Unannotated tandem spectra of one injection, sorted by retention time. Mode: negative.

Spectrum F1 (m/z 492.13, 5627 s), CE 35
strong (>30%): 454.21 456.23
medium (5-30%): 455.25
weak (<5%): 474.42

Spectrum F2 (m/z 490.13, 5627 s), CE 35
strong (>30%): 454.22

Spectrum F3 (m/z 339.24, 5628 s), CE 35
strong (>30%): 321.24
medium (5-30%): 182.93 271.30 295.15 323.34
weak (<5%): 183.97 197.02 275.31 280.97 339.20

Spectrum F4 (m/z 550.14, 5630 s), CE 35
strong (>30%): 219.89 454.16
medium (5-30%): 201.85 269.01 504.38 505.54 506.48 512.27 513.22 514.32 531.74 532.44 535.42
weak (<5%): 503.72

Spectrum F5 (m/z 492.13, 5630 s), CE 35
strong (>30%): 454.19 456.17
medium (5-30%): 455.33
weak (<5%): 449.20 457.29 474.31

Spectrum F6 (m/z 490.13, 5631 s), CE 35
strong (>30%): 454.26
weak (<5%): 471.57

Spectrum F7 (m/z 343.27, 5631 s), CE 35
strong (>30%): 325.28
medium (5-30%): 299.02 311.34 327.35

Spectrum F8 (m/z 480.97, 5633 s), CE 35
strong (>30%): 168.88 219.06 281.09 331.09 463.25
medium (5-30%): 230.87 422.63 434.26 435.36 436.34 437.26 444.21 445.10 462.14

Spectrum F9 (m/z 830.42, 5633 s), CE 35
strong (>30%): 794.01 811.57 812.52
medium (5-30%): 454.30 481.97 495.34 496.20 498.26 499.52 500.34 769.63 784.37 791.44 792.65

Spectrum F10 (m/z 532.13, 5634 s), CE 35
strong (>30%): 496.34
medium (5-30%): 242.85 243.91 257.92 270.97 284.86 341.03 369.21 436.29 486.32 494.25 497.37 513.27 514.32

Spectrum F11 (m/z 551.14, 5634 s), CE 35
strong (>30%): 219.89 454.29 455.38
medium (5-30%): 201.86 309.12 514.28 515.26 527.98 532.08 533.04
weak (<5%): 456.54 504.57 505.32 507.27

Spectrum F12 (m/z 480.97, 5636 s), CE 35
strong (>30%): 168.99 218.95 281.06 331.13
medium (5-30%): 367.03 385.36 424.94 434.60 444.30 445.26 449.25 461.64 462.46 463.49

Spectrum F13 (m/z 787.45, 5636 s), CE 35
strong (>30%): 456.24
medium (5-30%): 454.33 455.50 457.27 700.40 750.51 751.49 769.23
weak (<5%): 441.35 699.24 748.54 749.51

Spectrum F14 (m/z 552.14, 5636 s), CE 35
strong (>30%): 221.77 456.26 516.23
medium (5-30%): 203.80 219.80 454.43 455.40 505.50 506.28 507.35 514.30 533.81 535.43 537.31

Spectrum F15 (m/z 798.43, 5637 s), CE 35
strong (>30%): 454.25 468.39 762.46
medium (5-30%): 258.05 449.26 467.73 497.21 498.13 751.73 752.65 769.89
weak (<5%): 572.29 573.20 581.71

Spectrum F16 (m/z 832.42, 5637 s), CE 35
strong (>30%): 456.13 786.31 793.82 795.41
medium (5-30%): 366.28 472.28 502.24 610.73 722.02 744.63 755.99 771.56 796.36 814.24

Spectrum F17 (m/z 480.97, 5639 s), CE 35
strong (>30%): 168.97 280.98 331.07
medium (5-30%): 218.97 340.37 413.22 421.46 434.97 436.59 438.18 462.53 463.40
weak (<5%): 231.25 406.40

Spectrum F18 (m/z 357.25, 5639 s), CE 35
strong (>30%): 339.31
medium (5-30%): 271.25 283.25 323.25 341.41
weak (<5%): 243.21 257.28 285.22 297.24 313.20 321.45

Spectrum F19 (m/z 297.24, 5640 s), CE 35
strong (>30%): 183.06 253.25 279.23
medium (5-30%): 183.98 225.27 233.24 260.02 261.02 261.97 281.17 297.25
weak (<5%): 197.11 211.04 238.90

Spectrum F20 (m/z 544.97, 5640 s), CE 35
strong (>30%): 481.10

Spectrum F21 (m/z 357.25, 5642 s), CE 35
strong (>30%): 339.27
medium (5-30%): 187.19 271.23 285.25 299.36 323.37 341.32
weak (<5%): 200.97 243.23 315.17 340.53

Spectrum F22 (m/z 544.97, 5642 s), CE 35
strong (>30%): 481.04
medium (5-30%): 527.37

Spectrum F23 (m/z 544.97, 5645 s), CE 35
strong (>30%): 481.02
medium (5-30%): 499.20 527.27
weak (<5%): 508.27

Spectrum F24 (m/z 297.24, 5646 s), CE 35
strong (>30%): 253.27 261.96 279.19
medium (5-30%): 183.03 184.20 196.95 225.13 237.23
weak (<5%): 195.21 198.12 233.21 251.24 254.22 259.97

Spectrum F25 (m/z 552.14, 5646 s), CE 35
strong (>30%): 221.81 456.22
medium (5-30%): 201.88 203.95 219.84 220.87 454.15 455.23 506.08 507.31 514.36 515.36 516.19 534.01

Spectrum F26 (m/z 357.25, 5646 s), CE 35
strong (>30%): 339.29
medium (5-30%): 229.14 257.22 285.26 297.13 299.27 323.16 341.41
weak (<5%): 215.11 243.20 271.13 283.28 315.27 321.24

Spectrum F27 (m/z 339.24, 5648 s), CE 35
strong (>30%): 321.30
medium (5-30%): 182.99 184.04 271.28 295.36 323.20
weak (<5%): 170.02 311.22

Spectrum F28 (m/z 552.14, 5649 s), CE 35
strong (>30%): 221.82 455.29 456.35 516.32
medium (5-30%): 203.88 219.81 220.80 480.18 506.91 508.23 514.43 515.57 534.49 535.27

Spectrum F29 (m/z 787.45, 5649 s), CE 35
strong (>30%): 456.25 457.35
medium (5-30%): 454.33 455.46 699.55 700.73 748.71 749.44 750.50 751.60
weak (<5%): 296.94 506.29 743.45

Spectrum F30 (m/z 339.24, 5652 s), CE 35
strong (>30%): 321.25
medium (5-30%): 182.98 271.23 295.19 323.39 339.13
weak (<5%): 277.27 311.41

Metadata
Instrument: LTQ-FT (Thermo Fisher Scientific)
Sample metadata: blank or medium control
Project: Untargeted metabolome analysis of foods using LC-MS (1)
